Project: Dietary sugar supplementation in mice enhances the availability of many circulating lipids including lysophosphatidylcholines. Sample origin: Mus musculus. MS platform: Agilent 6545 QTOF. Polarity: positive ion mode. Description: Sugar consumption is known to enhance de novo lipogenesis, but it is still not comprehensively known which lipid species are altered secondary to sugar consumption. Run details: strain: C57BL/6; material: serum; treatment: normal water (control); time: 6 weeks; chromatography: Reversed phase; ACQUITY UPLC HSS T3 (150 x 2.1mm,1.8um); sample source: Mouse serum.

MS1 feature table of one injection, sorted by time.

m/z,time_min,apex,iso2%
220.9,17.04,7.9e2,-
797.6,17.04,7.4e2,-
563.6,17.04,6.8e2,-
792.6,17.05,1.5e3,-
924.3,17.05,1.2e3,-
926.3,17.05,8.4e2,-
1215.7,17.05,6.8e2,-
771.6,17.05,4.2e2,-
818.6,17.05,7.1e2,-
1199.8,17.05,6.0e2,-
198.2,17.05,4.4e2,-
530.4,17.05,4.2e2,-
744.6,17.06,5.9e2,-
566.6,17.06,3.8e2,-
597.5,17.07,7.6e2,-
793.6,17.07,7.4e2,-
509.5,17.07,4.5e2,-
483.4,17.07,3.7e2,-
226.2,17.07,2.8e2,-
832.6,17.08,9.0e2,-
263.2,17.08,8.0e2,-
809.6,17.08,7.6e2,-
391.3,17.08,4.9e2,-
730.5,17.08,4.7e2,-
754.6,17.08,4.3e2,-
820.6,17.08,4.1e2,-
716.4,17.08,3.4e2,-
790.6,17.09,1.6e3,-
731.6,17.09,1.4e3,-
822.6,17.09,4.5e2,-
764.6,17.09,4.5e2,-
556.5,17.09,4.3e2,-
804.6,17.09,4.1e2,-
506.5,17.09,4.1e2,-
440.4,17.09,3.1e2,-
265.3,17.10,1.0e3,-
776.6,17.10,5.3e2,-
686.6,17.10,5.1e2,-
718.6,17.10,4.5e2,-
156.1,17.10,3.9e2,-
212.2,17.10,2.8e2,-
798.6,17.10,1.8e3,-
808.6,17.10,1.7e3,-
780.6,17.10,1.6e3,-
832.6,17.10,1.1e3,-
369.4,17.10,5.5e2,-
170.2,17.10,4.9e2,-
528.4,17.10,4.9e2,-
524.5,17.10,4.1e2,-
427.4,17.10,3.1e2,-
310.3,17.10,3.0e2,-
914.5,17.11,8.8e2,-
651.6,17.11,6.8e2,-
753.6,17.11,6.7e2,-
893.6,17.11,6.0e2,-
846.1,17.11,3.3e2,-
941.6,17.12,1.7e3,17
816.6,17.12,1.2e3,-
744.6,17.12,8.9e2,-
777.6,17.12,7.5e2,-
184.1,17.12,4.6e2,-
1076.5,17.12,4.3e2,-
360.4,17.12,2.9e2,-
798.6,17.13,1.6e3,23
781.6,17.13,8.8e2,-
874.6,17.13,5.0e2,-
1273.9,17.13,4.9e2,-
804.6,17.13,3.3e2,-
823.6,17.13,2.9e2,-
857.1,17.14,1.1e3,-
603.5,17.14,3.5e2,-
1273.4,17.14,3.0e2,-
878.6,17.15,8.3e2,-
1054.5,17.15,7.4e2,-
1668.2,17.15,7.2e2,-
817.6,17.15,7.1e2,-
1690.2,17.15,2.9e2,-
892.7,17.15,1.5e3,-
873.6,17.15,1.1e3,-
1032.5,17.15,1.0e3,-
915.5,17.15,5.1e2,-
992.6,17.15,4.8e2,-
1274.4,17.15,4.3e2,-
595.6,17.16,2.5e2,-
660.5,17.17,4.2e2,-
820.6,17.18,8.3e2,-
725.5,17.19,1.7e3,-
860.6,17.19,9.9e2,-
726.5,17.21,4.4e2,-
746.5,17.22,1.5e3,-
548.4,17.22,3.8e2,-
634.5,17.23,7.7e2,-
305.1,17.24,3.7e2,-
936.6,17.24,2.9e2,-
677.5,17.25,5.7e2,-
709.5,17.25,4.2e2,-
547.4,17.25,8.9e2,-
501.4,17.25,4.0e2,-
769.6,17.25,4.0e2,-
635.5,17.25,3.5e2,-
694.5,17.26,1.0e3,-
795.6,17.27,7.0e2,-
708.5,17.27,6.5e2,-
824.5,17.27,4.0e2,-
767.6,17.27,2.9e2,-
346.3,17.28,8.0e2,-
750.5,17.29,1.4e3,-
569.4,17.29,7.0e2,-
744.6,17.30,1.7e3,-
582.5,17.30,1.2e3,-
695.5,17.30,5.1e2,-
832.6,17.30,3.9e2,-
664.6,17.30,2.8e2,-
794.6,17.30,9.5e2,-
264.9,17.30,4.0e2,-
580.5,17.31,4.4e2,-
583.5,17.32,5.5e2,-
781.6,17.32,3.5e2,-
650.6,17.33,6.2e2,-
665.6,17.33,5.1e2,-
820.1,17.34,4.1e2,-
842.5,17.35,5.2e2,-
819.6,17.35,4.0e2,-
672.4,17.35,2.4e2,-
771.6,17.36,3.9e2,-
1542.1,17.36,3.9e2,-
862.6,17.36,3.2e2,-
1520.2,17.36,3.2e2,-
986.5,17.36,3.0e2,-
783.1,17.37,1.4e3,-
840.5,17.37,1.2e3,-
958.5,17.37,9.6e2,-
980.5,17.37,6.6e2,-
772.1,17.37,4.2e2,-
818.6,17.37,4.0e2,-
804.6,17.37,2.6e2,-
744.6,17.38,8.8e2,-
919.6,17.38,4.2e2,-
798.6,17.39,5.6e2,-
1002.5,17.39,4.9e2,-
687.6,17.39,4.6e2,-
586.4,17.39,4.4e2,-
770.6,17.39,7.0e2,-
674.5,17.39,3.5e2,-
726.5,17.40,7.5e2,-
700.5,17.41,8.7e2,-
673.5,17.42,7.2e2,-
852.6,17.42,4.8e2,-
849.6,17.43,1.1e3,-
1594.2,17.43,3.0e2,-
808.1,17.44,1.6e3,-
1592.2,17.44,4.8e2,-
814.5,17.44,1.5e3,-
918.6,17.44,1.0e3,-
744.6,17.44,5.4e2,-
722.5,17.44,5.0e2,-
1187.9,17.44,2.7e2,-
892.5,17.45,7.5e2,-
796.6,17.45,5.2e2,-
1571.2,17.45,4.6e2,-
531.4,17.45,4.0e2,-
1212.4,17.45,3.6e2,-
890.5,17.46,9.9e2,-
1008.5,17.46,8.8e2,-
1212.9,17.46,7.7e2,-
822.1,17.46,7.7e2,-
1030.5,17.46,6.3e2,-
822.6,17.46,4.5e2,-
797.1,17.46,3.8e2,-
1237.9,17.47,6.6e2,-
1642.2,17.47,5.6e2,-
1213.4,17.47,4.6e2,-
968.6,17.47,4.4e2,-
836.7,17.47,3.4e2,-
894.6,17.47,3.2e2,-
530.4,17.48,1.2e3,-
1238.4,17.48,6.0e2,-
1570.2,17.48,5.5e2,-
821.1,17.48,4.9e2,-
1237.4,17.48,4.5e2,-
752.6,17.48,4.1e2,-
1572.2,17.48,2.5e2,-
1620.2,17.49,8.7e2,-
821.6,17.49,7.2e2,-
1180.7,17.49,5.7e2,-
1031.5,17.49,3.1e2,-
1169.2,17.50,5.4e2,-
868.7,17.51,1.2e3,-
1507.9,17.51,5.0e2,-
742.5,17.51,3.4e2,-
788.6,17.52,1.8e3,-
854.6,17.52,9.0e2,-
794.6,17.52,6.1e2,-
859.6,17.52,5.9e2,-
1180.2,17.53,7.3e2,-
742.0,17.53,5.2e2,-
1168.7,17.53,4.0e2,-
413.4,17.53,3.6e2,-
1179.7,17.54,5.5e2,-
159.0,17.54,4.3e2,-
774.9,17.54,7.4e2,-
775.4,17.54,6.5e2,-
858.6,17.55,1.4e3,-
283.3,17.56,6.5e2,-
429.4,17.56,4.2e2,-
1456.9,17.57,1.7e3,-
1478.9,17.57,1.6e3,-
651.6,17.57,2.9e2,-
594.5,17.58,5.2e2,-
761.9,17.58,4.9e2,-
1167.7,17.58,3.3e2,-
637.5,17.58,2.8e2,-
284.3,17.58,2.7e2,-
492.4,17.59,8.7e2,-
716.4,17.60,3.4e2,-
1168.2,17.60,3.4e2,-
795.6,17.61,3.5e2,-
1155.2,17.61,2.9e2,-
821.1,17.62,9.8e2,-
751.6,17.62,6.3e2,-
820.6,17.64,1.1e3,-
844.7,17.64,8.7e2,-
728.6,17.64,8.4e2,-
830.6,17.64,5.8e2,-
750.5,17.64,5.5e2,-
718.5,17.64,3.8e2,-
1618.2,17.64,3.1e2,-
750.6,17.65,1.3e3,-
1214.4,17.65,5.1e2,-
984.5,17.66,1.5e3,-
1213.9,17.66,6.3e2,-
848.6,17.66,4.3e2,-
1213.4,17.66,3.9e2,-
907.6,17.66,3.7e2,-
820.6,17.67,9.6e2,-
1006.5,17.67,8.1e2,-
1201.9,17.68,1.8e3,-
1202.4,17.68,1.7e3,-
1201.4,17.68,1.3e3,-
1594.7,17.68,4.8e2,-
1236.4,17.68,3.7e2,-
1230.9,17.68,3.3e2,-
866.5,17.69,1.7e3,-
682.5,17.69,1.7e3,19
1244.4,17.69,5.1e2,-
1231.4,17.69,3.9e2,-
909.5,17.69,3.7e2,-
869.6,17.69,3.5e2,-
1243.9,17.69,3.1e2,-
798.1,17.69,1.4e3,-
797.6,17.69,1.4e3,-
820.6,17.69,5.4e2,-
919.1,17.69,5.1e2,-
568.4,17.69,3.7e2,-
687.5,17.70,1.0e3,-
985.6,17.70,5.8e2,-
1235.9,17.70,4.3e2,-
1028.5,17.70,4.2e2,-
870.6,17.70,3.5e2,-
919.6,17.70,3.1e2,-
805.6,17.70,3.0e2,-
440.4,17.70,2.8e2,-
184.1,17.71,6.6e2,-
944.6,17.71,6.6e2,-
790.6,17.72,8.8e2,-
867.5,17.72,8.6e2,-
908.6,17.72,3.9e2,-
703.5,17.72,2.9e2,-
528.4,17.73,4.2e2,-
818.6,17.74,1.7e3,-
848.6,17.75,7.2e2,-
840.6,17.75,5.7e2,-
538.5,17.75,5.5e2,-
625.6,17.75,4.3e2,-
909.5,17.76,3.0e2,-
520.5,17.77,4.6e2,-
627.5,17.77,2.4e2,-
560.5,17.78,1.1e3,-
848.6,17.78,6.3e2,-
855.7,17.78,4.3e2,-
812.5,17.78,1.0e3,-
900.6,17.78,3.9e2,-
794.6,17.79,3.4e2,-
811.1,17.79,2.9e2,-
832.6,17.83,1.4e3,-
1271.5,17.83,3.5e2,-
752.6,17.83,7.0e2,-
672.4,17.83,2.4e2,-
484.4,17.84,4.5e2,-
774.5,17.84,4.0e2,-
643.3,17.85,9.0e2,-
283.3,17.86,7.9e2,-
748.5,17.86,5.2e2,-
744.5,17.87,6.3e2,-
627.3,17.87,6.1e2,-
335.2,17.88,5.0e2,-
673.6,17.88,6.6e2,-
264.9,17.88,4.6e2,-
227.0,17.90,2.7e2,-
199.0,17.91,3.4e2,-
608.5,17.93,4.4e2,-
716.4,17.93,3.2e2,-
842.6,17.93,4.6e2,-
586.5,17.93,3.6e2,-
789.6,17.94,4.6e2,-
446.4,17.94,4.4e2,-
820.6,17.95,1.6e3,-
761.6,17.95,5.8e2,-
766.5,17.96,1.7e3,-
445.4,17.97,1.2e3,-
902.6,17.97,4.8e2,-
820.6,17.98,1.3e3,-
774.6,17.99,8.5e2,-
919.6,17.99,6.8e2,-
903.6,18.00,2.8e2,-
665.5,18.02,5.0e2,-
658.5,18.02,1.4e3,-
679.5,18.03,1.0e3,-
360.4,18.04,1.6e3,-
744.6,18.04,4.9e2,-
888.5,18.04,4.2e2,-
878.7,18.04,3.5e2,-
863.7,18.05,8.5e2,-
659.5,18.05,7.6e2,-
832.6,18.05,5.7e2,-
822.6,18.05,4.1e2,-
586.5,18.05,3.5e2,-
744.6,18.06,4.7e2,-
752.6,18.06,2.9e2,-
563.5,18.07,1.5e3,-
664.6,18.07,5.5e2,-
824.6,18.07,4.4e2,-
790.6,18.07,3.9e2,-
974.5,18.07,3.7e2,-
567.4,18.07,3.4e2,-
562.5,18.07,3.1e2,-
780.6,18.07,2.9e2,-
1492.9,18.07,1.1e3,-
1470.9,18.07,9.9e2,-
824.6,18.07,8.5e2,-
585.4,18.07,7.8e2,-
361.4,18.07,5.3e2,-
607.5,18.07,3.7e2,-
720.6,18.07,3.6e2,-
608.5,18.07,3.3e2,-
905.5,18.07,3.0e2,-
803.6,18.07,2.7e2,-
768.9,18.08,6.9e2,-
816.6,18.08,3.6e2,-
846.6,18.08,2.8e2,-
794.6,18.09,6.0e2,-
762.6,18.09,5.1e2,-
428.4,18.10,3.8e2,-
529.5,18.11,1.3e3,-
769.4,18.11,6.0e2,-
761.6,18.12,1.1e3,-
802.6,18.12,3.8e2,-
689.5,18.12,3.6e2,-
775.7,18.12,3.8e2,-
696.5,18.13,9.2e2,-
1109.7,18.15,3.3e2,-
159.0,18.16,4.1e2,-
659.5,18.16,3.4e2,-
227.0,18.17,3.0e2,-
746.6,18.18,1.1e3,-
824.6,18.18,4.1e2,-
562.5,18.22,3.2e2,-
907.5,18.22,3.8e2,-
805.6,18.22,3.6e2,-
450.4,18.22,3.3e2,-
822.5,18.23,1.7e3,-
764.6,18.23,6.2e2,-
785.6,18.24,5.9e2,-
865.7,18.24,5.8e2,-
704.5,18.24,4.3e2,-
879.7,18.24,4.1e2,-
798.6,18.24,3.1e2,-
747.6,18.25,5.5e2,-
672.4,18.25,2.9e2,-
429.4,18.25,2.9e2,-
788.6,18.26,5.1e2,-
890.5,18.26,3.7e2,-
784.6,18.27,1.2e3,-
801.6,18.27,8.0e2,-
802.6,18.27,7.0e2,-
714.5,18.27,5.8e2,-
637.6,18.27,4.8e2,-
822.6,18.27,4.0e2,-
655.5,18.27,9.8e2,-
634.5,18.28,1.3e3,-
159.0,18.28,4.4e2,-
264.9,18.29,4.0e2,-
337.3,18.29,3.3e2,-
686.6,18.29,3.0e2,-
800.6,18.30,1.6e3,-
641.5,18.30,3.0e2,-
635.5,18.31,8.0e2,-
782.6,18.31,3.1e2,-
242.9,18.32,6.9e2,-
838.6,18.32,4.9e2,-
